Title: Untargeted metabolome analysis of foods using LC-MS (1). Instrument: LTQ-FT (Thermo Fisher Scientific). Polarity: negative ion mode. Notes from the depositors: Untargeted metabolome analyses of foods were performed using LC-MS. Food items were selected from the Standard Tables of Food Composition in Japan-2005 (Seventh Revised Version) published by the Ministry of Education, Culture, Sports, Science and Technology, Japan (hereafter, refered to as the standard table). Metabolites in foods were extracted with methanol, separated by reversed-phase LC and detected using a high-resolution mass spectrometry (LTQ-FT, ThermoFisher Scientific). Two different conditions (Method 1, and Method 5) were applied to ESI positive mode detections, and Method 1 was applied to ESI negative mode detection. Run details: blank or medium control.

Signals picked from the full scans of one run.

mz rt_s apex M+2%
832.414 5689 2.4e3 -
854.488 5691 8.3e3 -
1078.768 5691 6.6e3 37
794.477 5691 6.4e3 42
1088.797 5691 5.2e3 29
519.215 5691 4.5e3 -
516.977 5691 4.0e3 -
610.572 5691 3.8e3 -
620.181 5691 3.6e3 -
570.198 5691 3.2e3 -
1125.887 5691 3.2e3 -
492.127 5691 2.9e3 -
674.489 5691 2.6e3 -
613.824 5691 2.5e3 -
514.164 5691 2.3e3 -
830.417 5708 3.4e3 -
816.438 5708 3.1e3 -
490.129 5708 2.6e3 -
862.407 5708 2.4e3 -
818.434 5708 2.2e3 -
299.259 5716 3.9e3 -
271.228 5719 9.4e3 -
407.266 5719 6.8e3 -
339.236 5719 4.7e3 -
407.266 5742 6.6e3 -
343.267 5748 3.9e3 -
339.236 5756 5.3e3 -
315.254 5768 2.3e3 -
407.266 5779 6.4e3 -
425.240 5779 2.8e3 -
818.434 5799 3.2e3 -
862.407 5799 2.7e3 -
876.387 5799 2.7e3 -
854.453 5799 2.2e3 -
1348.942 5799 2.2e3 -
784.448 5802 3.0e4 70
794.477 5802 9.2e3 29
804.506 5802 8.4e3 11
1078.768 5802 7.9e3 48
854.488 5802 7.0e3 16
830.417 5802 6.2e3 76
550.141 5802 5.9e3 54
844.459 5802 3.8e3 -
1092.748 5802 2.8e3 -
700.440 5802 2.5e3 -
1124.738 5802 2.4e3 58
514.164 5802 2.2e3 -
798.428 5804 7.2e3 61
1088.797 5804 5.2e3 33
816.438 5804 3.8e3 -
570.199 5804 3.6e3 -
620.181 5804 3.4e3 -
788.440 5804 3.1e3 -
524.193 5804 3.1e3 -
804.470 5804 2.9e3 -
864.404 5807 2.6e3 -
794.441 5810 3.4e3 -
271.228 5818 3.1e4 -
647.492 5818 3.0e3 -
407.266 5826 7.5e3 -
357.247 5826 4.6e3 -
679.500 5826 2.8e3 -
633.513 5826 2.4e3 -
1088.797 5844 3.9e3 28
570.199 5844 3.5e3 -
794.441 5844 2.9e3 -
780.462 5844 2.3e3 -
816.438 5846 3.4e3 61
534.128 5846 2.3e3 -
784.448 5849 2.9e4 65
804.506 5849 7.3e3 -
854.488 5849 7.0e3 -
1078.769 5849 6.9e3 53
794.477 5849 6.5e3 26
550.141 5849 6.1e3 -
798.428 5849 5.7e3 66
492.127 5849 4.0e3 -
490.130 5849 3.7e3 -
532.131 5849 3.4e3 -
552.138 5849 3.3e3 -
620.181 5849 3.1e3 -
788.441 5849 3.0e3 -
1092.747 5849 2.8e3 -
844.459 5849 2.6e3 -
830.417 5852 5.3e3 65
407.266 5875 9.2e3 -
315.254 5880 3.2e3 -
407.265 5889 8.2e3 -
339.236 5892 4.1e3 -
267.233 5898 2.7e3 -
723.108 5898 2.5e3 58
315.254 5910 3.5e3 -
339.236 5922 3.9e3 -
315.254 5924 3.9e3 -
854.489 5959 2.3e3 -
407.266 5962 1.1e4 -
315.254 5962 5.6e3 -
750.127 5983 2.3e3 31
723.108 5986 7.0e3 53
339.236 6000 4.3e3 -
